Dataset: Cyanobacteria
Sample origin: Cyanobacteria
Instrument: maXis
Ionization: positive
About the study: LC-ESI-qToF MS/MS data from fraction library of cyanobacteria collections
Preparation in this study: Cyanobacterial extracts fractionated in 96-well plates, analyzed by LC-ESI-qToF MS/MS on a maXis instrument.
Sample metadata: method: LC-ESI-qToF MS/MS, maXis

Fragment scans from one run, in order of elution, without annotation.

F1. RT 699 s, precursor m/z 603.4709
226.948 999
129.988 573
265.957 451
158.965 445
601.474 445
601.439 402
362.936 396
184.894 359
502.418 335
401.938 317

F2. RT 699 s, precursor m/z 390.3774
320.734 999
120.990 961
387.209 941
252.881 922
388.189 922
371.220 903
388.228 846
117.070 826
263.094 826
301.136 788

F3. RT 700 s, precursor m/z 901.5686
226.968 999
852.584 402
606.326 398
702.904 377
575.298 339
498.936 293
521.293 293
294.956 269
532.268 262
533.294 258

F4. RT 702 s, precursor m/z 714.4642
712.637 999
711.634 615
227.014 403
634.621 368
431.040 349
645.664 313
295.019 306
364.032 274
418.412 270
712.937 266

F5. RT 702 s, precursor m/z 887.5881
609.444 999
610.445 711
591.431 482
592.430 403
608.431 403
559.399 361
549.407 352
885.804 261
548.396 246
550.415 236

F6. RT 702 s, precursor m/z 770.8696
227.016 999
635.057 415
499.046 283
363.027 190
431.038 167
636.079 125
703.066 122
509.689 108
567.044 102
476.476 98

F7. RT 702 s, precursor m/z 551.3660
508.689 999
509.692 315
481.400 178
482.403 98
173.131 56
346.289 55
493.696 54
156.181 50
519.475 47
150.170 44

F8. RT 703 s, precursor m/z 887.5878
609.443 999
591.427 571
549.407 459
610.447 456
749.730 370
885.802 301
608.434 269
592.430 173
750.735 173
227.015 171

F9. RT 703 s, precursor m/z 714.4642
712.629 999
149.177 611
704.675 588
200.119 566
279.265 566
704.390 566
233.220 555
567.056 555
711.626 555
227.017 544

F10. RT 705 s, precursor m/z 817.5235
749.633 999
750.634 729
815.637 284
469.347 230
521.390 176
751.638 159
470.345 76
307.272 71
259.126 66
241.099 63

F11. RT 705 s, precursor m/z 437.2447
435.281 999
434.265 890
184.920 874
329.234 858
434.786 843
149.045 780
130.009 765
245.109 765
320.915 734
147.083 718

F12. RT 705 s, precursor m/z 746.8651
709.488 999
710.492 318
469.348 314
711.486 148
521.389 134
522.392 83
470.351 48
693.456 41
337.322 36
285.285 34

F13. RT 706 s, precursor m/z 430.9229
226.969 999
429.354 260
158.976 137
415.283 117
429.197 107
227.971 98
385.346 98
429.309 93
169.062 90
397.260 90

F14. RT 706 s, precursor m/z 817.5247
749.573 999
815.571 354
750.577 228
751.580 170
469.313 126
814.698 89
150.139 82
307.248 67
226.966 64
521.355 64

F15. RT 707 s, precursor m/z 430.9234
226.999 999
429.408 207
158.996 104
428.379 87
429.353 64
228.000 61
266.019 46
362.998 46
143.004 41
188.144 40

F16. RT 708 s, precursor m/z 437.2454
435.264 999
266.016 893
435.375 670
242.294 659
268.212 576
353.722 576
210.109 564
404.275 529
139.101 517
320.936 517

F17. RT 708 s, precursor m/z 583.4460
279.252 999
581.562 424
581.774 272
581.480 247
245.167 241
492.653 233
580.764 213
280.262 208
158.993 180
295.001 180

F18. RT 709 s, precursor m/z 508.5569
508.551 999
506.735 312
441.482 309
438.418 254
417.418 251
227.046 221
266.085 206
421.397 194
248.741 170
443.479 170

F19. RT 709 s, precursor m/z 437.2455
434.482 999
435.448 764
299.108 693
320.997 658
185.121 552
347.125 541
377.393 541
175.075 529
187.188 529
417.032 529

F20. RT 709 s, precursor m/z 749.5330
709.679 999
711.678 495
710.685 412
747.157 253
712.677 192
227.046 124
431.093 93
704.786 62
747.973 52
683.727 51

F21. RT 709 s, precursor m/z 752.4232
711.681 999
709.678 942
710.683 703
712.687 324
749.830 292
713.690 180
693.650 170
495.498 108
750.834 106
683.715 105

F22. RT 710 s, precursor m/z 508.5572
256.313 999
284.354 594
505.519 587
257.319 512
437.327 355
438.322 283
441.841 233
504.508 226
505.406 204
285.353 200

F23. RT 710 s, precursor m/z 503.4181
503.420 999
184.928 892
500.723 796
371.308 702
231.142 689
256.107 662
365.798 648
284.355 621
501.451 621
437.276 608

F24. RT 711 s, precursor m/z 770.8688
226.998 999
703.003 340
635.007 336
363.003 290
431.002 281
499.005 194
700.621 194
158.991 167
767.644 137
767.693 135

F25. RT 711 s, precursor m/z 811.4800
809.618 999
583.377 886
226.997 533
555.333 511
809.684 484
585.370 461
584.378 402
556.340 380
749.684 294
402.021 289

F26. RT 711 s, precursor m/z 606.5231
305.311 999
284.354 321
158.994 235
130.013 207
603.492 198
402.020 174
226.997 161
262.282 132
421.495 128
128.995 123

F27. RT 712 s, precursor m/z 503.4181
437.323 999
320.933 375
501.409 375
501.363 331
266.020 288
377.320 266
485.483 244
243.160 240
439.232 240
253.184 227

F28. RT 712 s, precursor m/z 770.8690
226.998 999
362.997 394
567.005 378
635.009 286
247.259 202
275.226 197
339.208 185
767.674 185
699.621 178
228.001 176

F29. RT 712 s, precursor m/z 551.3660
509.655 999
481.359 471
548.694 471
548.490 440
492.652 393
287.202 373
166.123 311
228.276 300
483.368 300
99.003 295

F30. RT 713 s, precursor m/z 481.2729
441.388 999
411.333 573
478.444 433
177.148 405
395.215 391
344.387 377
419.329 363
228.006 335
257.313 328
279.323 307

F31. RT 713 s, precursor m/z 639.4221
569.429 999
637.535 500
554.428 307
362.998 295
122.127 250
636.638 250
573.544 225
301.234 221
129.987 217
548.683 217

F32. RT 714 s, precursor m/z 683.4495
226.999 999
614.482 795
680.672 734
681.565 627
219.211 539
361.301 539
577.794 486
147.102 468
159.000 468
149.160 460

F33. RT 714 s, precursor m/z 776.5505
775.033 999
469.373 966
772.651 958
774.773 685
774.661 595
773.655 520
382.305 487
538.023 471
271.134 462
363.317 438

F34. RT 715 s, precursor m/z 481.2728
479.480 999
441.383 992
227.002 742
478.467 470
436.360 463
157.123 441
479.355 441
258.306 434
284.351 426
183.067 389

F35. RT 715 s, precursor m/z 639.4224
569.435 999
637.481 649
287.206 598
379.261 581
637.538 563
233.165 504
402.347 478
255.308 444
622.570 444
471.018 436

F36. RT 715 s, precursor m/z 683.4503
681.664 999
208.991 795
681.555 783
663.612 635
328.834 624
356.165 624
169.159 613
457.423 613
639.503 590
274.203 579

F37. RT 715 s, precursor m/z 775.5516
772.646 999
771.643 698
498.417 447
773.749 354
497.407 318
226.995 301
773.033 298
519.397 232
363.007 228
773.667 225

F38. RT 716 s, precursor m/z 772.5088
226.999 999
497.411 659
519.393 439
567.005 439
498.999 424
362.995 398
498.410 282
430.999 270
158.994 250
432.002 244

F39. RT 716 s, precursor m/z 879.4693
811.471 999
812.470 679
583.252 148
813.469 146
584.270 142
593.296 129
555.212 127
522.603 124
226.953 122
816.508 117

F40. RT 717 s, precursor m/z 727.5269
727.521 999
307.225 163
119.087 155
685.444 138
681.480 96
441.308 75
724.566 75
382.311 61
97.103 60
725.510 60

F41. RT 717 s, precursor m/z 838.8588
775.544 999
226.953 450
566.894 273
519.294 220
771.492 204
430.915 202
770.854 194
465.263 173
776.542 163
702.874 157

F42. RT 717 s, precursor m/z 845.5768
775.538 999
776.548 438
497.312 275
845.564 201
519.294 111
447.224 109
461.234 108
462.245 100
498.312 94
843.525 89

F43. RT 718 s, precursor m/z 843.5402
775.379 999
776.382 434
497.212 271
777.382 151
462.151 92
841.520 88
461.132 80
490.162 66
548.169 66
227.907 61

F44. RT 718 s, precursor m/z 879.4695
811.301 999
812.303 331
200.907 214
775.373 202
813.304 197
876.390 185
815.352 171
583.132 160
776.386 157
555.111 131

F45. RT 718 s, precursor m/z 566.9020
362.853 999
226.904 742
158.931 735
430.828 673
522.454 639
464.421 303
565.221 234
189.062 214
255.230 201
175.127 185

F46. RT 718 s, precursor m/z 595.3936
525.182 999
593.289 937
593.216 801
313.209 749
335.185 739
593.248 739
493.454 687
509.166 687
592.384 666
362.851 625

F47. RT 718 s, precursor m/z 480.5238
256.213 999
441.211 591
275.098 503
418.889 471
209.997 439
128.130 423
478.186 423
214.177 407
242.876 407
321.060 399

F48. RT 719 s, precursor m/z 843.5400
775.531 999
776.538 425
497.311 126
841.679 104
797.515 94
519.290 91
777.538 76
522.596 70
461.236 59
462.238 59

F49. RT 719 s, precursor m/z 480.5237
256.264 999
257.261 999
441.303 812
228.228 714
477.282 607
210.125 580
477.230 553
478.508 455
409.174 446
219.214 437

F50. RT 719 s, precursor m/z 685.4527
683.433 999
618.459 88
683.540 88
242.920 85
226.951 79
681.544 79
248.137 68
471.371 68
135.008 67
163.098 66

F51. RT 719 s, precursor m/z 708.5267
495.263 999
663.452 601
664.455 492
552.331 462
496.269 327
551.321 304
607.391 263
440.207 190
665.448 188
401.935 169

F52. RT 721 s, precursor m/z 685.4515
683.603 999
499.038 102
288.234 91
664.623 91
470.491 84
431.015 82
682.709 72
253.221 69
471.492 68
158.999 65

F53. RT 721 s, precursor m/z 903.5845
575.409 999
661.466 596
547.406 466
576.411 453
662.470 291
548.409 226
227.008 158
577.416 110
531.374 108
520.372 90

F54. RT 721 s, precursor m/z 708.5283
495.390 999
663.619 684
551.465 423
664.622 370
496.395 350
439.312 280
607.544 136
440.318 128
552.473 125
608.551 105

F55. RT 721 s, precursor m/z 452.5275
144.109 999
215.113 999
449.440 920
243.049 901
359.811 901
216.985 881
388.040 862
450.851 842
351.232 803
369.290 705

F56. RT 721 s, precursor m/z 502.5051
438.354 999
228.009 928
227.008 916
437.343 916
388.941 844
159.012 701
457.387 666
327.290 642
500.392 619
433.833 583

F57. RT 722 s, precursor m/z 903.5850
575.553 999
661.633 694
547.542 597
576.555 452
662.637 307
548.548 245
515.501 217
577.558 145
227.064 133
593.576 115

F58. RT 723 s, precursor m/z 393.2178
159.042 999
275.247 444
227.072 435
391.348 350
391.386 350
373.430 342

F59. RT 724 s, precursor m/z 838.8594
173.164 999
227.064 260
174.170 119
431.130 117
567.172 114
703.217 109
295.080 77
635.195 76
177.229 75
301.359 68

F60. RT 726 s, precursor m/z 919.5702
257.225 999
258.230 246
227.061 141
259.204 126
918.028 100
675.652 98
261.258 92
918.045 87
257.263 82
363.099 79

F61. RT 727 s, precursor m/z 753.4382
685.771 999
686.775 462
711.727 159
687.783 138
95.114 130
709.741 125
751.917 122
751.860 119
159.041 115
94.111 107

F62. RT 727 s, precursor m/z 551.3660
548.844 999
481.504 692
508.805 620
482.494 509
549.848 405
503.502 392
288.686 313
548.633 307
243.229 294
426.436 287

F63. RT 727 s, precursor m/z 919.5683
257.225 999
258.229 301
675.645 190
259.203 183
918.054 176
261.256 126
227.059 84
251.836 78
676.642 75
363.099 72

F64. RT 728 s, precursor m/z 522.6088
480.751 999
481.755 228
480.818 68
485.533 61
520.594 54

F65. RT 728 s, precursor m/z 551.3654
481.498 999
549.613 623
548.844 574
508.789 413
548.714 413
482.498 401
529.051 333
533.658 315
548.636 284
483.532 278

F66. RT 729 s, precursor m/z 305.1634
303.208 999
303.243 903
203.047 391
297.752 327
303.287 295
136.159 288
203.152 288
260.749 282
231.164 275
266.197 256

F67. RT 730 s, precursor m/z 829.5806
159.013 999
363.038 999
173.133 715
227.022 672
827.807 672
812.736 508
266.044 500
813.075 500
541.034 474
402.072 456

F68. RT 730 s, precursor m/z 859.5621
583.445 999
320.969 877
584.445 805
227.024 734
856.112 714
857.759 693
201.137 652
856.955 652
781.946 612
849.595 601

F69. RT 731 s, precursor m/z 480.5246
256.301 999
228.266 338
284.336 276
257.312 197
102.105 195
285.346 155
478.315 150
326.396 143
102.119 139
274.152 125

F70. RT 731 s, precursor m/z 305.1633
303.188 999
303.146 752
240.220 541
303.292 541
303.244 529
198.006 482
237.018 365

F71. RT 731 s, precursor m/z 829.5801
226.984 999
827.563 832
826.683 641
827.763 607
721.195 524
801.693 483
690.985 475
303.752 466
489.025 458
481.396 433

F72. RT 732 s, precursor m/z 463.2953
226.988 999
158.986 549
187.116 426
443.308 409
420.391 401
232.175 377
260.016 360
317.251 344
393.275 336
463.293 328

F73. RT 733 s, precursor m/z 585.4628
583.422 999
279.232 852
226.987 658
197.073 465
430.961 403
463.340 403
280.242 364
568.674 364
480.583 348
179.020 341

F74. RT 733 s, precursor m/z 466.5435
463.844 999
464.376 884
266.000 815
463.356 804
226.985 436
343.819 362
405.491 304
130.011 299
158.984 293
464.515 287

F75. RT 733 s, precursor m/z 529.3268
481.585 999
226.982 406
527.371 327
526.362 247
158.990 210
527.423 155
480.588 142
362.986 128
352.924 123
488.545 113

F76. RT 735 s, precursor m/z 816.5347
813.705 999
812.713 860
813.769 439
814.777 408
558.395 399
814.822 336
453.411 327
159.012 309
227.018 296
814.728 282

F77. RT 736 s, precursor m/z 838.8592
227.055 999
567.148 347
159.038 255
703.188 226
771.819 130
470.142 124
499.135 119
772.840 111
635.174 109
363.097 106

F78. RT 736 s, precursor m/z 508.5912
466.712 999
506.696 394
437.424 355
505.658 350
441.497 335
227.056 325
260.245 265
171.150 260
506.802 260
437.492 255

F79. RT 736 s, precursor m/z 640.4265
637.710 999
638.904 526
337.085 500
295.080 459
484.498 419
229.060 371
534.704 371
638.246 371
203.185 364
607.155 358

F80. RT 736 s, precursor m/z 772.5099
227.055 999
431.113 659
159.036 633
567.154 619
499.132 373
228.065 297
363.095 286
770.883 264
470.133 239
703.182 228

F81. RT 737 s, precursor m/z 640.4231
638.521 999
637.801 742
637.504 647
430.988 609
554.404 609
226.989 533
437.213 533
185.102 504
234.937 495
284.321 466

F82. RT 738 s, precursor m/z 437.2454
437.240 999
320.859 70
434.286 70
287.813 67
214.254 66
398.218 65
371.169 56
435.264 53
421.154 50
435.229 50

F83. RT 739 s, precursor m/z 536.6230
536.618 999
265.965 217
401.939 153
534.479 144
534.341 122
299.064 105
345.035 105
226.959 100
270.317 98
495.285 98

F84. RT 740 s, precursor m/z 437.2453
199.130 999
251.087 849
301.219 849
406.285 815
371.900 732
226.995 716
322.207 666
301.254 649
135.022 632
219.206 632

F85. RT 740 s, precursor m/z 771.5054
226.985 999
430.984 572
498.971 512
769.640 509
362.981 500
158.983 306
294.979 228
567.001 213
545.422 201
213.168 192

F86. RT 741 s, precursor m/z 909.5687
226.985 999
703.968 423
430.981 411
362.983 372
905.701 333
770.970 325
634.971 309
265.997 270
635.973 262
631.342 251

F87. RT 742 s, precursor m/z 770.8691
226.985 999
362.977 621
430.978 425
566.975 382
634.965 296
498.976 286
431.969 175
158.988 171
349.240 165
767.546 165

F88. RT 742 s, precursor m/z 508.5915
506.499 999
505.493 816
466.563 610
256.299 411
158.986 400
226.985 394
442.373 377
265.997 333
361.835 294
395.232 272

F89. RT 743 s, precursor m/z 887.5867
885.621 999
575.304 238
827.607 176
466.565 160
885.738 153
610.320 137
591.303 135
459.266 126
609.319 121
885.391 117

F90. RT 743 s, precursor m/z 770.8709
226.968 999
634.927 520
430.942 494
566.922 350
498.945 332
294.962 288
362.954 256
702.905 228
158.974 220
227.975 207

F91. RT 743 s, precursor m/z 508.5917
466.519 999
506.559 720
254.302 704
438.274 688
441.330 614
270.334 565
467.535 508
226.967 467
256.284 459
284.317 450

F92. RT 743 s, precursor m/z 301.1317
283.193 999
231.102 832
252.894 777
255.760 777
299.158 777
177.121 758
243.171 758
285.271 758
234.006 703
268.941 684

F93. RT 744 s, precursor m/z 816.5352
812.528 999
226.965 689
813.520 540
814.528 459
265.986 400
556.262 319
158.981 289
813.097 221
401.952 208
499.939 208

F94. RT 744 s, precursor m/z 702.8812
226.966 999
430.942 884
158.976 571
498.937 307
294.959 292
362.952 247
566.935 228
633.562 155
699.665 124
235.012 111

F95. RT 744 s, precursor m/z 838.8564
226.967 999
158.973 490
566.929 336
702.909 198
362.956 196
771.540 192
634.924 184
703.914 159
615.537 129
567.938 127

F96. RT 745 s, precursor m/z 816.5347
812.530 999
813.522 903
226.967 340
584.293 287
814.529 269
151.147 191
227.143 191
441.990 188
339.071 181
813.102 181

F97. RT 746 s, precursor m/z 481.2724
478.564 999
342.296 819
308.357 722
441.323 680
242.262 666
273.145 666
311.725 638
256.282 610
275.126 610
312.231 597

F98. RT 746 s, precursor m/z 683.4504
681.523 999
430.947 892
681.452 784
681.565 774
613.386 731
680.488 688
375.218 655
175.968 559
158.974 548
265.995 548

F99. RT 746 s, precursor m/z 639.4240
569.356 999
637.447 692
363.950 421
226.967 403
637.525 373
636.439 367
375.214 337
513.545 331
570.356 331
562.634 319

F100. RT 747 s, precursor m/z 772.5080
226.966 999
362.951 408
430.944 291
498.935 220
158.972 156
770.557 133
770.512 131
395.285 129
431.952 125
155.100 117

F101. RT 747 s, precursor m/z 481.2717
479.279 999
411.247 715
278.912 590
375.218 579
446.287 568
474.291 568
479.535 568
175.074 500
183.126 500
447.288 500

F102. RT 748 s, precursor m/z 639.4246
569.316 999
570.315 864
311.296 708
379.184 679
431.920 650
137.138 572
636.411 572
226.956 534
604.410 514
122.097 504

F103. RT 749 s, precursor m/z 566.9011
226.949 999
362.927 787
158.963 382
565.331 373
430.913 316
294.942 262
363.933 214
431.926 212
564.347 184
498.906 168

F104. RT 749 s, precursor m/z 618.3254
315.055 999
577.286 760
579.286 579
521.225 512
317.056 447
578.288 405
523.220 337
191.144 266
333.067 256
316.061 215

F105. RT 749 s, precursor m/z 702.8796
226.949 999
430.912 788
362.926 402
566.888 376
401.943 170
498.906 170
294.936 162
158.963 148
304.278 128
702.870 128

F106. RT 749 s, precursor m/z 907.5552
226.951 999
362.926 481
634.870 340
904.565 337
430.918 256
466.545 217
839.486 212
498.897 204
702.856 193
494.561 191

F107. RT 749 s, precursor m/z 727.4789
685.434 999
725.516 947
469.277 287
497.311 239
686.439 198
687.452 189
470.294 176
158.965 174
664.462 165
226.949 161

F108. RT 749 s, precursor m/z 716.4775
446.881 999
226.950 858
712.400 661
713.537 661
713.425 488
195.213 433
384.256 425
485.339 393
510.865 393
714.602 386

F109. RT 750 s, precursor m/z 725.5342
685.434 999
497.302 458
469.278 429
686.437 348
226.949 332
441.290 211
687.446 193
721.459 191
657.353 159
294.939 150

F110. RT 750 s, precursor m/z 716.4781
226.948 999
424.261 701
362.931 532
713.448 507
523.595 451
713.366 451
504.832 411
326.874 403
302.859 395
498.911 395

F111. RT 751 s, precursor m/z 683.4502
613.338 999
681.622 547
614.341 414
297.209 382
158.965 324
171.061 324
447.226 324
226.951 312
297.274 299
673.915 299

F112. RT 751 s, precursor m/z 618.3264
315.058 999
521.221 520
522.231 466
317.052 362
333.068 362
577.288 257
580.285 205
523.221 192
578.288 190
579.287 165
